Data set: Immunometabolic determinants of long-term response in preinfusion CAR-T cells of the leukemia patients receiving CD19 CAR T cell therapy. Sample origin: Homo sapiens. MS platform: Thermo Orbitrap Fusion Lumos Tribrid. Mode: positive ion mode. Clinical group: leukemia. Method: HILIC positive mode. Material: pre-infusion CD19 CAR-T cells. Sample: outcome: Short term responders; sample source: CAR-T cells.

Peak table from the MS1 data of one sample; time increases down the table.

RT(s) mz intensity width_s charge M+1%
427 430.1618 3.9e5 5 - -
427 164.9301 2.1e5 4 - -
427 386.1242 2.6e5 3 - -
427 333.9729 2.3e5 12 - -
427 128.9534 2.2e5 7 - -
427 488.9272 1.4e5 4 - -
428 693.0846 9.4e5 7 1 24
428 426.9879 2.2e5 5 - -
428 288.0873 1.7e5 9 - -
428 385.1835 1.2e5 13 - -
428 325.1623 1.0e5 8 - -
428 546.8940 1.0e5 3 - -
429 329.1572 2.9e5 14 - -
429 194.1174 2.2e5 5 - -
429 226.9880 2.1e5 6 - -
429 341.1571 1.9e5 14 - -
429 187.0140 1.0e5 4 - -
429 184.9799 5.1e5 3 - -
429 427.1035 4.2e5 3 - -
429 266.9830 4.1e5 3 - -
429 224.1986 4.0e5 17 - -
429 348.9863 2.8e5 3 - -
429 776.0904 1.2e5 5 - -
430 130.1590 7.5e5 6 - -
430 162.9977 4.6e5 3 - -
430 445.0603 2.2e5 5 - -
430 430.9890 2.2e5 2 - -
430 369.1884 1.6e5 5 - -
430 695.0911 1.4e5 3 - -
430 216.0996 1.4e5 4 - -
430 267.1204 1.3e5 8 - -
430 323.1467 1.0e5 12 - -
430 131.1178 1.1e6 8 - -
430 262.9815 2.7e5 18 - -
430 397.1832 1.2e5 8 - -
430 345.1520 1.0e5 12 - -
431 74.0964 1.3e6 7 - -
431 113.1072 1.2e6 2 - -
431 122.0964 6.2e5 30 - -
431 87.0916 4.3e5 10 - -
431 258.0647 1.6e5 6 - -
431 295.1518 1.3e5 15 - -
431 381.1885 1.2e5 8 - -
431 387.0548 1.1e5 11 - -
431 344.9847 3.0e5 13 - -
431 173.0784 2.7e5 21 - -
431 183.0742 1.8e5 6 - -
431 245.0567 1.6e5 5 - -
431 261.1310 1.5e5 9 - -
431 180.9785 1.2e5 46 - -
431 313.1628 1.1e5 6 - -
432 625.1534 1.0e6 9 1 26
432 707.1557 5.0e5 8 1 25
432 174.0292 1.6e5 13 - -
432 319.1412 1.4e5 6 - -
432 100.0869 1.1e5 5 - -
433 217.1047 5.4e5 33 - -
433 383.0374 2.7e5 3 - -
433 543.6517 1.5e5 5 - -
433 280.9543 1.4e5 17 - -
433 202.0634 1.3e5 4 - -
433 197.0492 1.2e6 4 - -
433 219.0312 9.9e5 3 - -
433 301.0344 5.6e5 4 - -
433 239.1176 4.0e5 7 - -
433 479.1114 3.7e5 3 - -
433 457.1298 3.7e5 3 - -
433 299.0440 2.1e5 16 - -
433 281.0543 1.9e5 8 - -
433 561.1146 1.6e5 3 - -
433 343.1728 1.1e5 8 - -
433 215.1254 1.1e5 17 - -
434 717.2103 1.1e5 3 - -
434 130.1590 8.2e5 4 - -
436 450.0507 1.5e5 11 - -
436 97.0759 3.8e5 10 - -
437 423.0318 2.1e5 11 - -
438 118.0862 1.2e6 9 - -
438 601.1089 1.5e5 15 - -
439 139.0476 9.7e4 7 - -
440 117.0658 9.5e5 4 - -
440 130.1590 9.4e5 6 - -
441 781.2484 9.9e5 5 1 37
441 115.0865 8.5e5 52 - -
441 430.1616 2.9e5 5 1 27
441 100.0756 2.6e5 39 - -
441 629.2277 2.0e5 4 - -
441 269.0802 1.9e5 6 - -
441 662.1993 1.7e5 5 2 60
441 305.0845 1.3e5 6 - -
441 258.0647 1.2e5 4 - -
441 572.2355 1.2e5 7 - -
442 237.0908 6.7e5 6 - -
442 178.2841 5.7e5 4 - -
442 259.0726 3.4e5 7 - -
442 386.1242 3.0e5 4 - -
442 95.0603 2.6e5 23 - -
442 651.2087 2.3e5 5 2 65
442 235.0747 2.3e5 5 - -
442 302.1148 1.8e5 4 - -
